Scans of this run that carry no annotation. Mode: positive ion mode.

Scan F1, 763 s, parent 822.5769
297.283: 3, 467.818: 4, 612.421: 4, 787.033: 3, 819.322: 8, 819.573: 11, 819.622: 9, 819.816: 8, 820.063: 8, 820.308: 8, 820.560: 11, 820.809: 6, 821.062: 4, 822.576: 100

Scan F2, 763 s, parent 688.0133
333.193: 4, 669.960: 8, 670.211: 12, 670.955: 5, 685.447: 17, 686.120: 9, 686.454: 14, 688.011: 100

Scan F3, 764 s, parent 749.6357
467.381: 1, 728.999: 1, 747.568: 6, 749.635: 100

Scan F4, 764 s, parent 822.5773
438.293: 4, 496.335: 3, 819.055: 3, 819.312: 10, 819.573: 11, 819.628: 13, 819.818: 5, 820.059: 7, 820.306: 8, 820.555: 10, 820.633: 4, 820.806: 4, 821.057: 4, 822.575: 100

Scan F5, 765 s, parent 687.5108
203.054: 4, 297.283: 8, 333.181: 4, 669.970: 6, 670.208: 10, 670.455: 5, 684.510: 6, 685.434: 15, 685.536: 6, 687.509: 100

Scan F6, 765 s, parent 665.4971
333.191: 5, 620.416: 6, 662.468: 11, 663.467: 11, 663.538: 7, 665.499: 100

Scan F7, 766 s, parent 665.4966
662.483: 13, 663.447: 5, 663.523: 12, 665.499: 100

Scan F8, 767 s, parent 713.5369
409.269: 6, 562.368: 5, 583.401: 7, 599.400: 5, 647.552: 6, 710.024: 6, 710.528: 19, 711.039: 11, 711.440: 14, 712.029: 5, 713.532: 100

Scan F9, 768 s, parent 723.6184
186.125: 2, 438.298: 2, 438.797: 2, 467.374: 2, 473.984: 2, 685.444: 3, 706.469: 4, 706.735: 6, 706.968: 2, 707.669: 2, 720.538: 5, 721.487: 2, 721.541: 2, 723.622: 100

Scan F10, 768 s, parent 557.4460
554.385: 4, 557.447: 100

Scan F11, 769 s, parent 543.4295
135.005: 6, 158.967: 3, 543.428: 100

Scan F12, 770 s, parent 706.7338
417.275: 5, 533.349: 4, 703.543: 86, 704.543: 40, 706.733: 100

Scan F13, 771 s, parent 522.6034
135.006: 2, 270.323: 2, 520.589: 6, 522.605: 100

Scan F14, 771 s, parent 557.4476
554.369: 2, 554.879: 2, 557.446: 100

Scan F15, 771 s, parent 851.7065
569.440: 1, 693.475: 1, 808.050: 1, 808.547: 2, 835.311: 1, 847.744: 1, 848.640: 1, 849.481: 2, 849.632: 8, 851.706: 100

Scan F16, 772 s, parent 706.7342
490.322: 5, 509.335: 4, 670.207: 4, 703.018: 4, 703.540: 74, 704.546: 35, 706.735: 100

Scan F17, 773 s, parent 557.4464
555.436: 2, 557.446: 100

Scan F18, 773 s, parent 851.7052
184.178: 1, 569.450: 1, 785.672: 1, 834.813: 1, 848.665: 1, 849.634: 5, 851.707: 100

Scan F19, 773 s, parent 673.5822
158.966: 2, 323.295: 2, 333.184: 3, 393.339: 3, 669.962: 14, 670.208: 19, 670.459: 22, 670.712: 15, 670.963: 10, 671.211: 2, 671.476: 3, 673.583: 100

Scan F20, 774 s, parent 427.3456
90.980: 1, 116.995: 1, 387.245: 2, 425.370: 1, 427.345: 100

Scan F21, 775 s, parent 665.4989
297.282: 3, 321.284: 4, 537.377: 3, 537.888: 4, 662.508: 9, 662.994: 5, 663.473: 4, 665.499: 100

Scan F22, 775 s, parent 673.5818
135.009: 2, 333.192: 4, 377.217: 4, 393.338: 4, 537.388: 2, 669.952: 8, 670.215: 16, 670.358: 2, 670.464: 27, 670.715: 10, 670.963: 5, 671.217: 3, 671.485: 2, 673.582: 100

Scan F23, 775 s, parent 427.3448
158.966: 2, 203.056: 1, 387.243: 1, 425.289: 1, 425.365: 2, 427.344: 100

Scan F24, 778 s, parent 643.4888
135.006: 5, 283.269: 3, 438.301: 4, 640.419: 8, 640.484: 10, 640.948: 6, 641.505: 8, 641.961: 5, 643.487: 100

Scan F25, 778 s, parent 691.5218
445.297: 5, 671.461: 4, 688.011: 7, 688.514: 16, 689.274: 5, 689.433: 7, 689.526: 100, 689.674: 8, 689.864: 9, 691.520: 85

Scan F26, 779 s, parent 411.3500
410.480: 7, 411.350: 100, 411.488: 3

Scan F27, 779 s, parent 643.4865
640.488: 8, 640.994: 8, 641.440: 5, 643.483: 100

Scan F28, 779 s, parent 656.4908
135.003: 4, 158.970: 4, 377.222: 4, 653.975: 5, 656.492: 100

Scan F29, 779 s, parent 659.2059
120.988: 5, 380.754: 4, 409.267: 4, 525.350: 4, 569.378: 4, 583.903: 4, 656.490: 100, 656.994: 89, 657.499: 44, 659.205: 61

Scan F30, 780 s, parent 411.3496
410.477: 13, 411.350: 100, 411.479: 4

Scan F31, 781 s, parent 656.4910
135.004: 3, 203.055: 3, 323.299: 3, 437.291: 3, 467.311: 4, 653.489: 4, 656.491: 100

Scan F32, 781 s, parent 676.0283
133.088: 8, 135.007: 7, 158.967: 9, 226.956: 6, 289.167: 8, 323.296: 7, 537.378: 17, 537.866: 7, 672.647: 18, 673.049: 6, 673.529: 100

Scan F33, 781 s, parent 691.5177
117.093: 5, 551.398: 6, 688.514: 9, 688.565: 7, 689.289: 7, 689.398: 5, 689.526: 100, 689.864: 9, 691.519: 96

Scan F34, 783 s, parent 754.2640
240.239: 17, 717.729: 6, 717.978: 7, 750.534: 11, 750.762: 9, 751.016: 6, 751.271: 6, 751.548: 21, 751.651: 63, 751.893: 7, 752.053: 20, 752.584: 15, 752.654: 20, 754.266: 100

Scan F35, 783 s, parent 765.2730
144.079: 6, 240.235: 7, 538.350: 6, 761.531: 12, 761.584: 34, 761.773: 7, 762.032: 7, 762.498: 6, 762.582: 29, 763.302: 8, 763.516: 35, 763.570: 30, 763.692: 6, 765.268: 100

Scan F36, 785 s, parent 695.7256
226.954: 7, 233.174: 5, 240.234: 6, 409.270: 6, 599.503: 5, 692.020: 17, 692.519: 28, 693.016: 15, 693.451: 6, 693.530: 8, 695.726: 100

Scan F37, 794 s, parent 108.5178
57.938: 37, 87.006: 34, 90.949: 54, 96.011: 17, 97.009: 42, 99.948: 100, 101.949: 20, 106.019: 22

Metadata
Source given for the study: food metagenome
Mass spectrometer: maXis
Study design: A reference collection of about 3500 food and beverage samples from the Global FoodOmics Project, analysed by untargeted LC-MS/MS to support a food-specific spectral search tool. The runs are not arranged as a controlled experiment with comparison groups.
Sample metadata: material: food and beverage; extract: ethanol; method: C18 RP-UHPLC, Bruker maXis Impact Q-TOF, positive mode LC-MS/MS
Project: Global Foodomics dataset 3500
Keywords: food
